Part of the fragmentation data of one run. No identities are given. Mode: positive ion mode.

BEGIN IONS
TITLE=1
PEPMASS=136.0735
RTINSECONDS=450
136.0738 100
133.0386 28
108.0786 21
END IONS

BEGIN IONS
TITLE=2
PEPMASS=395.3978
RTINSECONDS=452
395.3987 100
348.2581 72
143.1181 69
352.7806 65
268.1399 55
386.3566 54
348.2878 51
313.2089 47
325.1896 47
350.3418 47
335.2731 45
393.3165 44
124.1147 42
351.3556 42
END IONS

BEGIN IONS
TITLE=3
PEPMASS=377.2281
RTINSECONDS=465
156.1380 100
377.2289 75
308.0537 37
222.0080 34
337.2264 33
100.0721 32
196.0775 29
361.2168 29
221.1143 28
318.9307 27
375.3369 25
124.0856 21
170.9655 21
361.2961 20
END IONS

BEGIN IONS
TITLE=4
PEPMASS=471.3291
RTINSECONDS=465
469.3749 100
471.3283 94
469.3253 53
380.2407 52
452.2955 48
391.3386 43
117.0523 40
251.0423 39
225.0697 37
389.3275 37
136.0665 36
419.2346 36
107.9710 34
357.1548 34
END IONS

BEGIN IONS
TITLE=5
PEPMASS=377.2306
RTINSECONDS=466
156.1397 100
377.2316 66
295.3098 60
347.1687 60
336.2026 57
210.0812 56
267.2069 51
157.1391 48
247.0556 46
361.1125 44
93.9208 41
177.1088 39
334.0189 39
338.9167 39
END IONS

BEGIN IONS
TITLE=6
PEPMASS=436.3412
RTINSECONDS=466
434.2529 100
360.3259 95
436.3430 88
154.1008 87
406.3343 69
325.2655 68
251.2041 67
218.0307 58
219.1182 56
197.1684 54
407.3345 54
172.1016 52
178.9711 50
240.1513 50
END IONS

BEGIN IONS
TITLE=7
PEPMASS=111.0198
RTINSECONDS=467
88.0013 100
84.9966 97
100.9555 94
106.0156 89
100.0106 85
89.0040 82
106.0340 82
97.0081 66
99.9174 40
END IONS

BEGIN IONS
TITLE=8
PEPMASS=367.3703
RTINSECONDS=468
367.3687 100
111.0444 81
365.3572 77
97.0995 67
187.0638 65
345.2486 65
365.1457 59
350.2352 56
348.3253 55
172.1041 52
301.2154 49
334.3059 49
107.9631 47
229.0431 45
END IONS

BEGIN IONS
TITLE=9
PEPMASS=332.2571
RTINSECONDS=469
332.2563 100
149.0588 95
272.8487 51
275.1590 47
330.1671 47
220.1994 41
301.1392 39
219.1680 35
330.2827 34
145.0704 31
261.9064 28
END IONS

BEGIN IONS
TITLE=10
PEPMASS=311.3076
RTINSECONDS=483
311.3071 100
241.9042 59
295.2137 51
184.8854 50
239.2860 50
291.1965 50
169.1925 46
229.9856 46
133.9738 43
270.2800 43
239.2491 42
271.2598 41
109.0981 40
157.0616 40
END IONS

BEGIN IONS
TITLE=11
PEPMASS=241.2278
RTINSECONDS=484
99.1279 100
142.1755 100
241.2262 97
158.0824 95
196.1003 91
134.0958 88
202.1320 80
172.1039 75
186.2216 75
109.0690 72
156.9370 69
201.9794 68
85.1011 66
209.0534 66
END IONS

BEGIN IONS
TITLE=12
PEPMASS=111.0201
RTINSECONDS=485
98.0065 100
109.0183 95
106.0155 94
97.0073 86
101.0073 86
100.9554 83
111.0179 80
99.0091 79
100.0146 74
91.0033 48
100.9075 45
99.9173 30
109.1375 29
101.0673 20
END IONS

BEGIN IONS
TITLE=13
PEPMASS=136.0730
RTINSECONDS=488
136.0743 100
75.9466 22
117.9626 22
75.0517 16
116.0159 3
END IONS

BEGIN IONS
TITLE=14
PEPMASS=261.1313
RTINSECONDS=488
261.1325 100
179.0026 19
203.1053 19
184.1328 18
184.8836 16
245.1306 15
END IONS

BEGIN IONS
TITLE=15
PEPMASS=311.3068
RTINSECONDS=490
311.3045 100
255.1324 42
97.0621 40
270.0280 34
175.1084 34
267.1119 34
253.2432 32
214.1285 32
196.0889 30
233.2228 28
309.2138 27
271.2709 26
309.3222 24
263.2237 20
END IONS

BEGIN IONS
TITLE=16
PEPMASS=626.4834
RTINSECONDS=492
626.4776 100
174.0837 52
87.0432 48
409.8976 48
392.2362 46
423.3130 46
349.3194 44
623.9382 43
508.8349 40
584.4806 40
128.1515 37
433.2121 37
141.1671 36
420.8867 35
END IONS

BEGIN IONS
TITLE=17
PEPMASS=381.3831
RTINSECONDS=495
381.3832 100
338.3422 58
155.1138 56
207.0683 49
337.6756 46
167.0472 45
89.0599 42
310.2175 42
170.1943 41
228.1224 40
79.0514 39
111.1173 39
201.9957 38
253.2301 38
END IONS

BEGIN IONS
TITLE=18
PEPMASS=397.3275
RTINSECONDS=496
395.3962 100
397.3247 95
229.0603 47
257.0792 40
334.9920 40
200.1295 38
395.3512 38
338.1471 37
226.1030 36
351.3322 34
286.8389 33
321.3390 32
224.0806 32
187.0305 30
END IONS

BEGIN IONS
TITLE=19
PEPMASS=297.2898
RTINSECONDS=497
297.2917 100
114.1260 61
113.1341 60
257.2446 60
254.2784 58
252.8727 55
184.0488 54
125.1287 51
162.1169 48
193.0739 48
227.8761 46
282.1307 45
184.8905 40
233.9030 38
END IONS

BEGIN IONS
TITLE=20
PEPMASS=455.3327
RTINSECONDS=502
455.3325 100
266.1825 24
387.2387 18
168.1795 17
132.9855 16
195.0706 16
391.2082 16
235.1388 16
197.1477 15
239.1649 15
384.1736 14
129.1005 14
395.1070 14
409.3896 13
END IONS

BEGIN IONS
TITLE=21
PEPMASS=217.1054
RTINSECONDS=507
217.1041 100
118.0635 23
102.0751 22
155.1412 22
156.9916 20
191.1013 15
201.1097 15
177.0977 12
188.1227 10
200.1326 4
213.0215 2
END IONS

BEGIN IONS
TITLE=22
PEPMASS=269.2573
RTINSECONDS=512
269.2598 100
172.0631 45
139.1423 35
121.0931 33
227.2747 30
253.2188 29
97.1004 28
225.1904 27
181.9979 26
186.1085 25
255.1142 25
159.1223 25
251.1413 24
157.1298 23
END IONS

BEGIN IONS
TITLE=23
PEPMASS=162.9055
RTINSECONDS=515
122.0687 100
122.0826 92
147.0754 92
107.0693 78
145.0498 74
148.0874 62
END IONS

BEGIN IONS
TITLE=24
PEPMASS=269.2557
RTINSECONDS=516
269.2583 100
218.8922 23
132.9893 21
87.0506 20
233.0811 19
181.0578 19
236.0867 19
89.9924 18
196.1143 18
186.1112 17
251.1445 16
82.0270 15
112.0763 14
215.1753 14
END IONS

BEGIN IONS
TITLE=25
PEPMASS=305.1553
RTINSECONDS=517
305.1559 100
282.8907 46
237.9262 35
286.7426 33
216.1534 30
257.1252 29
267.2103 28
303.1371 23
252.9184 22
111.1144 21
137.0902 21
177.1121 21
242.8567 21
249.1321 21
END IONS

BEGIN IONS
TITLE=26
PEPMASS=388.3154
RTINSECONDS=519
388.3146 100
342.3091 31
149.0220 26
386.2968 19
352.6802 15
333.1437 13
348.1658 13
167.0311 12
254.0960 12
319.3334 12
179.1181 11
211.0799 11
371.2319 10
177.1042 9
END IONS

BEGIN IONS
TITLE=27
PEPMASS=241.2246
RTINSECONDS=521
241.2266 100
201.1898 42
197.1271 31
185.8836 29
97.0985 25
129.0976 25
183.0536 22
198.2229 21
224.2010 14
193.0561 3
203.9346 3
END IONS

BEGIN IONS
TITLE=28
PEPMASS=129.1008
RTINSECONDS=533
129.1014 100
119.0107 12
END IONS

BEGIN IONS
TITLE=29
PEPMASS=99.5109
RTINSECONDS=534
97.0095 100
98.0058 98
END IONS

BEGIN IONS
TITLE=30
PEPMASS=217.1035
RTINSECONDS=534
217.1017 100
90.9767 35
85.0398 32
146.0790 32
157.0702 30
174.1350 29
80.9466 25
188.1049 23
114.0935 19
198.1811 19
125.0946 16
157.8960 14
85.1040 10
END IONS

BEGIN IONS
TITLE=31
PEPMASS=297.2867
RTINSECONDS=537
297.2907 100
158.9596 50
141.1614 50
217.1281 49
178.0900 46
239.2439 43
278.1791 42
256.1509 39
257.1351 39
295.2726 39
185.1120 37
195.1337 37
279.0851 37
184.8805 36
END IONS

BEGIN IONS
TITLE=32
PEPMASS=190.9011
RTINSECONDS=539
128.9509 100
87.9782 86
162.1249 79
170.1700 79
120.0520 62
131.0865 53
END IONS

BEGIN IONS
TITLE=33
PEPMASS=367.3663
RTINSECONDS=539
367.3647 100
365.3514 60
255.1909 30
350.3382 28
161.0167 26
107.9642 26
125.1347 26
162.0654 26
351.2111 25
365.2970 23
98.1043 22
222.0808 22
263.1089 22
365.1459 22
END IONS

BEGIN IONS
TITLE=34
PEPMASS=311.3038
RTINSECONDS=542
311.3050 100
252.1542 22
158.9672 21
294.2487 20
294.1634 20
107.9663 19
174.0275 19
125.1147 18
239.1517 18
294.2827 18
293.2502 16
309.2885 16
209.1120 15
283.0015 15
END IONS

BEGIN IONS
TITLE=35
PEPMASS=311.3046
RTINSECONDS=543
311.3038 100
239.1468 25
243.9344 24
161.0193 23
111.1167 23
199.0806 23
244.2735 22
183.1481 20
223.0270 20
245.0292 19
309.1371 19
155.0460 18
190.1173 18
230.1646 18
END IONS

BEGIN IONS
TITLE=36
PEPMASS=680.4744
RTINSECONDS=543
663.4490 100
495.2650 87
383.1417 79
440.2057 76
327.0807 74
664.4523 72
551.3253 67
439.2072 58
607.3866 44
97.0771 39
636.3863 39
261.9042 37
263.1831 37
269.1415 37
END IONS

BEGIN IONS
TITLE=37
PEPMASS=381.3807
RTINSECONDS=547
338.3361 100
381.3832 67
135.1189 55
250.1126 52
340.3587 52
379.1269 52
297.2028 48
95.0912 47
96.9204 46
107.9622 46
350.2693 44
155.0609 43
341.1792 43
294.3374 42
END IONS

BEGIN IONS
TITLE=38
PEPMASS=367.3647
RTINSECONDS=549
367.3652 100
107.9684 32
109.0969 29
153.1629 29
199.1750 28
344.4038 27
108.9602 24
237.1055 24
167.0823 23
224.1925 23
135.1212 22
165.0123 22
282.7675 21
365.3529 21
END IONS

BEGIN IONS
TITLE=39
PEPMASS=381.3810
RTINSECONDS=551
381.3792 100
243.9413 52
340.3608 39
163.1481 38
338.3370 35
304.2708 32
153.1802 31
95.0912 28
254.1409 28
319.2807 28
100.0732 28
268.2584 28
321.3445 27
379.2548 27
END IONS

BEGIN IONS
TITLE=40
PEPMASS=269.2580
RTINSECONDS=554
269.2606 100
226.2454 27
125.1281 25
161.1102 21
89.0576 19
252.9126 19
177.0146 18
172.0894 18
201.0182 17
230.0834 17
252.2365 17
204.0145 16
223.1341 15
135.0011 14
END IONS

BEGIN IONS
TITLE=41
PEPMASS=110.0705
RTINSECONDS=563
110.0703 100
93.0396 38
END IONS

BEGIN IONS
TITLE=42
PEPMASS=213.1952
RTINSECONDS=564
213.1975 100
155.0883 96
170.0821 53
169.0904 43
171.1026 42
168.0708 40
170.1858 38
197.1165 33
194.9508 25
89.8908 4
98.0040 4
END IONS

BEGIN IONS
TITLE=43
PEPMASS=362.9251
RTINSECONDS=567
226.9514 100
361.1422 55
158.9642 43
361.2380 38
90.9720 38
208.7617 37
296.9906 35
347.3177 34
242.1469 33
318.2480 33
296.8741 32
337.7364 32
304.2884 30
315.1381 30
END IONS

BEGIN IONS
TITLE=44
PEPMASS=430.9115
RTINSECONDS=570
226.9503 100
429.3169 39
158.9654 34
212.0928 34
90.9753 27
369.9700 27
228.8187 26
136.0729 25
316.1801 23
256.2246 23
222.9621 22
177.1074 20
82.9409 19
204.0630 19
END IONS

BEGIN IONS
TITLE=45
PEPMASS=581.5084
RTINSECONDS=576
581.5065 100
199.1399 12
164.9283 12
216.9324 12
572.2142 10
382.9853 10
490.5101 10
159.9718 10
226.9490 10
248.1925 9
322.9544 9
336.1527 9
242.8467 9
312.9960 9
END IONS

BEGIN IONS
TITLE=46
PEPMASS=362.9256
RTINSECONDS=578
226.9526 100
158.9648 73
361.1416 60
90.9751 54
127.0886 44
133.0862 42
314.0663 33
347.1809 31
347.2995 28
117.0691 27
182.8876 26
227.9515 26
303.1592 26
361.2197 26
END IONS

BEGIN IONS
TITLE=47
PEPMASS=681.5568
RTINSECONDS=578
681.5637 100
679.5380 11
218.9297 11
611.4273 10
300.2823 10
608.7286 10
623.2355 9
466.8402 9
316.0813 9
679.6318 9
547.7324 8
245.0857 8
331.2461 8
200.9509 8
END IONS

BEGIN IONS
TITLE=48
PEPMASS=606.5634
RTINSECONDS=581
606.5650 100
163.0947 34
103.0755 29
200.9500 27
336.9260 23
89.0578 19
147.1017 19
537.3887 17
175.9584 16
377.3374 15
341.9221 15
107.9707 14
111.1190 14
604.5185 14
END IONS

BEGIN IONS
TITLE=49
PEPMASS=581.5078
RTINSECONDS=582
581.5074 100
578.5600 9
380.1504 9
579.4964 8
412.1331 8
204.9673 7
579.5476 7
126.0642 7
342.8713 7
99.0778 7
403.9644 7
294.9387 6
414.9916 6
137.1024 6
END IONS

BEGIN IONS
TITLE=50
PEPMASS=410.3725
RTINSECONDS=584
410.3738 100
376.3236 23
338.3446 22
170.1601 19
222.1910 18
339.3499 17
348.3219 17
350.3407 16
163.1459 16
373.2664 16
264.2234 15
321.3218 15
221.1753 14
238.2247 14
END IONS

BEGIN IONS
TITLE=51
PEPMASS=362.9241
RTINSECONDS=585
158.9636 100
361.1455 91
90.9748 65
226.9489 58
318.1526 51
127.1492 45
175.1103 45
291.0999 44
176.9779 40
78.1100 39
294.2358 39
233.1307 38
158.0739 36
248.1174 36
END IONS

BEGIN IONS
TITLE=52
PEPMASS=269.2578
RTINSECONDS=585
269.2585 100
195.0288 22
149.1133 20
172.0983 18
132.9882 17
133.9823 16
200.1232 15
101.0567 14
247.9609 14
202.0912 14
195.1176 12
194.0942 12
210.1373 12
215.1441 11
END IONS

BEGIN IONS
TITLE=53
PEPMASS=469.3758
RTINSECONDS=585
469.3760 100
467.3631 22
287.1761 19
126.0508 14
104.9673 14
120.9887 14
300.0413 14
178.1595 14
200.9510 14
303.0172 14
235.9197 13
402.8224 13
306.8327 13
148.9846 12
END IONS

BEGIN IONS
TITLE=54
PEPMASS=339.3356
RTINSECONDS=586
339.3366 100
320.2911 18
185.1694 17
172.1343 16
237.1091 15
213.2034 14
114.1236 13
337.3197 13
143.1221 12
134.9991 12
322.2796 12
142.1083 12
270.9849 12
200.1176 10
END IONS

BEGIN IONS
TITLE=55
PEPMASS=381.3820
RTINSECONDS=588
381.3836 100
123.1149 26
363.3022 24
75.0583 22
111.1191 22
153.1116 21
137.1304 21
318.8268 21
281.2624 20
290.8659 20
316.1381 19
320.2235 19
226.9445 19
320.2714 19
END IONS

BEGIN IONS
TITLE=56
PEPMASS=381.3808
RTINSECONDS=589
381.3826 100
97.1009 26
175.1550 22
158.9626 18
111.1170 18
253.1124 17
363.3160 17
217.1259 17
265.1453 17
315.0997 17
175.9585 17
99.1174 16
144.0751 16
135.0014 16
END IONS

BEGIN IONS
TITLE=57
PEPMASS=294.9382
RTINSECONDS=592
158.9621 100
226.9518 83
90.9775 47
293.2701 27
227.9627 25
213.1106 25
227.0181 24
220.0507 23
228.9574 22
247.2414 21
82.9428 21
254.1352 20
234.2158 19
254.2493 19
END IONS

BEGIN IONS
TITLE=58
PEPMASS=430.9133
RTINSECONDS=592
226.9516 100
158.9622 30
90.9744 23
227.9525 17
294.9352 13
268.1419 11
184.8936 11
155.9787 10
383.8928 10
429.2390 9
235.8984 9
311.3102 9
364.9322 9
293.8609 8
END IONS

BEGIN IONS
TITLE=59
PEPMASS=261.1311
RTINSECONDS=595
261.1297 100
138.1217 13
202.1592 12
204.1542 11
164.0717 10
136.0105 10
203.0903 10
134.0675 8
245.1265 8
162.1039 7
161.0854 6
125.0306 3
160.0902 3
139.8539 3
END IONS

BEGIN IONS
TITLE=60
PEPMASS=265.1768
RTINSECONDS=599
206.1403 100
207.1245 89
165.1112 58
166.0974 53
229.1440 36
250.1763 34
241.9927 33
208.1248 32
237.9366 32
201.9021 31
216.9444 30
250.9420 30
253.0019 30
142.0965 29
END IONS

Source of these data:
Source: Pan troglodytes
Instrument: maXis
Preparation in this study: Skin swabs extracted; C18 reversed-phase LC-MS/MS, positive mode, maXis qTOF.
Method: C18 reversed-phase, positive mode, maXis
Material: skin swab
Title: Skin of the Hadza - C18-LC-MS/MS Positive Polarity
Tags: food, honey, plants, environment
